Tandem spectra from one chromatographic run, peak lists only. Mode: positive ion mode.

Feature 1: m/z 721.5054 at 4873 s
m/z	Rel. Int. [%]
184.1052	17
295.2724	13
311.2303	17
327.8119	11
357.4040	9
387.3570	19
461.3040	11
463.1027	10
464.8076	12
531.3994	11
575.6840	14
580.5889	48
595.4658	19
602.5854	9
605.5813	12
606.7823	12
609.2239	14
622.4104	9
623.6122	32
633.0671	17
645.1520	16
661.5319	21
663.1122	21
665.5465	13
676.8861	24
687.6224	11
703.5284	100
704.3835	12

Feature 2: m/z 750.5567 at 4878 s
m/z	Rel. Int. [%]
361.2822	26
364.2216	52
365.2520	46
366.2877	28
385.2586	10
386.2780	18
387.3195	28
390.2210	85
391.4006	4
407.2902	4
419.4554	4
494.5280	7
522.4019	6
586.9752	6
609.5306	100
620.2899	4
652.5144	15
665.6874	4
690.5637	9
692.3206	6
693.3180	4
706.3679	11
707.6018	50
714.6274	6
723.5056	5
731.8048	10
732.5867	52
733.6006	10

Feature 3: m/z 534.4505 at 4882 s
m/z	Rel. Int. [%]
136.9556	10
238.1370	8
268.9637	7
307.1445	7
312.2634	9
343.2276	13
394.2659	9
404.1219	10
407.2879	10
428.3468	7
439.2798	10
446.1697	7
449.5079	15
452.0851	7
453.0435	19
459.4640	9
461.2789	13
474.1961	34
475.1932	22
476.2405	16
477.3132	10
489.4413	9
491.3275	7
499.3364	12
502.6613	17
516.4298	100
517.3916	83
525.7615	10

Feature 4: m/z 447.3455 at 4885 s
m/z	Rel. Int. [%]
99.0781	11
141.0534	69
149.0885	5
289.0983	100
307.1589	26
429.4935	11

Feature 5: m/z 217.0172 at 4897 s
m/z	Rel. Int. [%]
92.9767	4
109.0870	23
129.0392	6
135.1474	16
142.9888	6
147.0597	18
155.0802	42
157.0555	89
158.0083	22
159.1431	7
161.0944	11
171.1643	8
173.0651	45
175.0704	12
176.0749	8
183.0729	7
199.0883	100

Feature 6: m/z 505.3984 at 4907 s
m/z	Rel. Int. [%]
137.0099	10
291.0208	7
305.2508	7
325.2451	7
343.1202	7
357.1229	8
359.2302	8
371.2416	8
391.1689	8
403.2237	11
417.3254	16
419.4382	7
420.1267	15
421.1152	6
423.1358	17
443.8513	6
445.1937	35
447.2735	27
459.3453	7
460.1791	10
461.3004	10
462.3026	8
469.2669	10
470.7144	13
487.3609	100
488.3618	42
496.0416	6
496.9359	13

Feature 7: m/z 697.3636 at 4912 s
m/z	Rel. Int. [%]
267.0600	5
305.2747	8
311.2611	30
323.2757	31
340.1407	7
565.2515	5
573.5562	8
577.4896	19
599.5043	100
615.3494	11
638.1901	4
639.2814	8
678.7471	10
679.5128	15
680.4372	32

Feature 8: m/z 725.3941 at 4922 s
m/z	Rel. Int. [%]
339.8868	5
351.3658	26
361.2270	5
364.3613	25
365.2658	9
605.5873	14
626.6278	13
627.5506	100
637.4493	5
643.2583	6
665.4822	9
666.6838	8
680.6240	7
681.5809	19
682.6112	19
706.6692	22
707.5548	20
708.4089	17

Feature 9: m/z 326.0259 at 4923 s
m/z	Rel. Int. [%]
153.0699	5
223.9776	7
224.9784	73
233.0358	7
266.0052	38
266.9891	100

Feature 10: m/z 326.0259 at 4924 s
m/z	Rel. Int. [%]
111.0919	5
137.1731	8
168.1268	6
191.0541	4
192.2179	4
193.2132	5
205.2515	5
210.9721	5
238.0682	9
242.8076	4
255.1321	4
265.2820	15
265.9741	100
266.9632	51
280.1375	6
289.2260	4
293.2437	6
307.2513	33
308.2469	17
309.1622	10
321.1010	4

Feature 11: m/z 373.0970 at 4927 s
m/z	Rel. Int. [%]
111.0440	5
187.0955	5
228.9003	7
268.9951	11
270.9762	4
273.9755	38
285.0086	24
286.0100	12
287.0061	100
297.9765	8
301.0583	5
315.0023	25
357.0673	66

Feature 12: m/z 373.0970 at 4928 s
m/z	Rel. Int. [%]
290.9805	10
314.9706	40
323.2742	5
355.1194	18
356.0287	4
357.0610	100

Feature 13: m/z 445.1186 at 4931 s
m/z	Rel. Int. [%]
217.1324	5
253.1162	8
311.3293	5
313.2773	5
341.0643	4
357.1930	6
361.1589	5
387.2824	5
403.1939	4
426.2031	4
427.4175	26
429.0979	100
436.8036	4

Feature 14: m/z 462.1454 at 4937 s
m/z	Rel. Int. [%]
162.0796	4
177.9479	9
289.1095	5
304.1898	5
373.3219	7
377.1867	8
401.3717	4
402.1894	4
404.2553	6
405.3334	7
443.4034	21
444.3562	30
445.0787	100

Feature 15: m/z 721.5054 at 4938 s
m/z	Rel. Int. [%]
184.0090	35
280.1882	23
391.3574	18
399.2234	22
419.2671	25
439.6836	23
519.5126	22
551.2559	18
571.3544	19
578.5898	18
580.6269	53
581.4648	18
588.6420	20
606.6795	29
623.7207	30
634.5969	17
636.0352	38
647.6217	18
660.4703	46
661.3842	100
663.5874	31
676.9568	21
685.4640	35
686.4816	32
687.4054	26
703.0634	64
703.8132	47
704.8027	29

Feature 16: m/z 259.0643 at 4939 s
m/z	Rel. Int. [%]
72.0009	9
89.9675	14
98.9994	5
103.0904	10
130.9781	14
149.0967	7
153.0539	6
154.9876	5
157.1618	15
160.9216	7
165.2075	9
175.1796	19
177.0586	7
181.1931	9
183.0001	8
185.1552	13
189.1932	9
199.0654	50
201.1557	23
203.0879	56
213.0577	61
214.9877	14
217.0828	63
230.0904	7
231.0964	69
240.2167	41
241.0440	100
242.1725	45

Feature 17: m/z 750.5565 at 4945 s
m/z	Rel. Int. [%]
184.1134	8
361.3358	20
364.3326	57
365.3115	44
366.3029	19
386.3751	9
387.3083	22
390.3289	75
561.6087	6
609.5308	100
627.6200	7
650.7899	7
651.7096	5
652.5913	27
662.7168	6
664.8109	9
665.4457	6
689.4564	5
690.4321	14
691.7095	7
692.3397	6
706.4263	5
707.5775	51
713.9711	5
715.7638	8
732.0106	9
732.6443	35
733.6000	10

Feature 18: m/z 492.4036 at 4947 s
m/z	Rel. Int. [%]
270.2014	11
360.3483	5
376.3789	4
386.3228	6
404.2349	9
411.1044	7
432.2444	25
434.2678	10
447.3519	100
474.3263	32
475.3091	23

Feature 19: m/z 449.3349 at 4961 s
m/z	Rel. Int. [%]
141.1701	11
142.1008	11
276.0563	3
277.2265	5
289.2813	11
290.2788	10
291.1928	18
295.3373	4
308.2210	8
319.2151	4
347.3125	4
361.1753	13
365.2491	3
367.0987	3
375.2779	5
387.4292	6
389.3076	21
391.3795	6
392.3733	3
403.3582	9
404.2545	4
405.1923	7
413.3623	6
414.1358	5
431.4267	52
432.2606	13
433.1388	5
449.3405	100

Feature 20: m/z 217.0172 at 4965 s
m/z	Rel. Int. [%]
87.0943	5
111.1353	14
115.1010	12
119.0613	6
133.1626	8
140.0657	10
143.0073	17
146.8974	4
155.0566	100
157.1511	71
157.8875	9
173.0045	99
174.9691	16
176.1056	10
180.8279	6
189.2047	7
198.2483	15
199.1565	89
200.0681	22

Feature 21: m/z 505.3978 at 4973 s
m/z	Rel. Int. [%]
181.0457	7
221.1419	7
345.2208	6
357.2065	8
365.2994	6
371.3237	7
377.3109	9
381.3670	6
385.1483	6
389.3110	10
391.3657	12
405.3387	6
417.3448	23
420.4234	8
429.2261	7
431.3712	20
444.7871	12
445.4424	42
447.3147	17
451.4163	7
461.4526	7
463.1623	9
469.5196	13
477.0805	7
478.1896	9
487.3521	100
488.3540	27
496.7893	14

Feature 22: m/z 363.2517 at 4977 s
m/z	Rel. Int. [%]
99.0718	30
148.9855	15
195.1279	13
247.0147	100
265.1161	21
275.1931	5
277.9863	4
281.0403	7
299.2266	7
303.0749	20
305.1389	11
307.1483	8
317.1614	5
345.2124	47
346.1275	11

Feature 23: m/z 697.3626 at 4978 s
m/z	Rel. Int. [%]
311.2780	30
312.1224	4
323.3005	25
435.3554	4
573.5926	8
577.5875	16
599.5199	100
611.9337	6
637.2476	7
638.1664	5
639.2398	9
678.5929	11
679.8538	26
680.5431	20

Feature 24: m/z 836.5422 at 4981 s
m/z	Rel. Int. [%]
184.0225	3
373.2137	3
487.4209	2
508.2319	5
552.2898	6
614.7915	2
650.5785	1
651.5107	32
695.5226	3
738.6754	1
748.3940	2
749.6285	7
776.5038	2
777.5753	6
793.4430	4
794.2251	2
818.6484	2
836.5365	100

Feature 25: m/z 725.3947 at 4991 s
m/z	Rel. Int. [%]
340.0880	6
351.3515	25
361.3149	4
362.4411	5
364.2697	15
365.2863	11
605.5217	7
626.6184	6
627.5633	100
640.1578	6
643.2788	5
665.5111	10
666.3831	4
681.3679	25
682.5986	5
689.5403	5
706.7990	20
707.5730	17
708.3010	17

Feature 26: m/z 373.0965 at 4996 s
m/z	Rel. Int. [%]
104.9924	6
111.0442	8
187.0963	10
228.9008	24
256.9490	22
268.9962	9
273.9754	100
274.9591	14
283.0490	4
283.2621	5
284.2651	5
285.0094	14
286.0103	9
287.0063	55
297.9756	20
315.0021	24
316.0152	5
357.0656	11

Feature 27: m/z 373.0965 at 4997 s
m/z	Rel. Int. [%]
185.1163	6
187.0809	100
222.1302	4
227.2180	6
243.0521	5
258.1398	11
263.0160	7
281.2377	6
283.2445	9
288.3576	6
290.0934	5
291.0917	15
297.3392	15
303.1897	10
311.1115	5
313.1309	17
314.9974	95
316.1240	13
327.3695	8
344.0882	6
345.0397	4
355.2455	49
356.9889	17

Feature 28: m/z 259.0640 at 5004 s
m/z	Rel. Int. [%]
67.0910	6
90.1093	15
105.0808	12
130.1107	7
133.0997	9
149.1113	7
151.0709	8
156.9901	21
161.0540	23
164.9687	5
169.1371	4
177.1270	5
185.0956	8
187.1041	13
199.1499	18
206.1980	11
213.0786	64
214.9747	37
216.1956	7
217.0257	55
224.1335	17
230.1079	18
231.2924	40
240.1098	28
241.1552	100
241.9462	35

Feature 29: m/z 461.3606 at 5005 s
m/z	Rel. Int. [%]
85.0927	11
141.0666	33
197.1447	7
237.2325	6
254.9889	23
269.1525	15
289.1302	44
303.0225	18
307.1452	15
321.2364	10
329.1833	18
343.2543	7
347.1911	9
373.3757	7
376.0654	12
377.1787	9
379.2397	6
384.2178	7
387.2664	15
401.2874	38
403.1845	20
404.4429	7
405.2780	6
415.2594	6
417.4610	10
443.3943	100
444.3764	10
461.3562	89

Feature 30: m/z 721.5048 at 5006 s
m/z	Rel. Int. [%]
184.0154	35
342.1105	13
391.3444	12
433.4007	17
438.2428	16
515.3959	16
517.3992	17
547.4552	13
575.3489	15
578.3627	13
580.6739	53
581.4309	12
593.0709	15
595.4326	20
597.5315	19
605.4214	17
606.5872	33
615.1248	13
623.5934	18
636.1665	20
639.2235	27
660.9128	66
661.7001	26
663.6401	24
685.5093	22
690.3660	18
703.6287	100
704.5981	45

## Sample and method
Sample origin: Mus musculus
Instrument: LTQ Orbitrap Velos
Method: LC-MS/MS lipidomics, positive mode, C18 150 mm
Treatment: West Nile virus E218A mutant
Time: 2 days
Strain: C57BL/6J
Extract: MPLEx chloroform/methanol, lipid phase
Material: brain cortex
Data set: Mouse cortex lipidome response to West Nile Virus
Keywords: omics, lipidomics, WNV
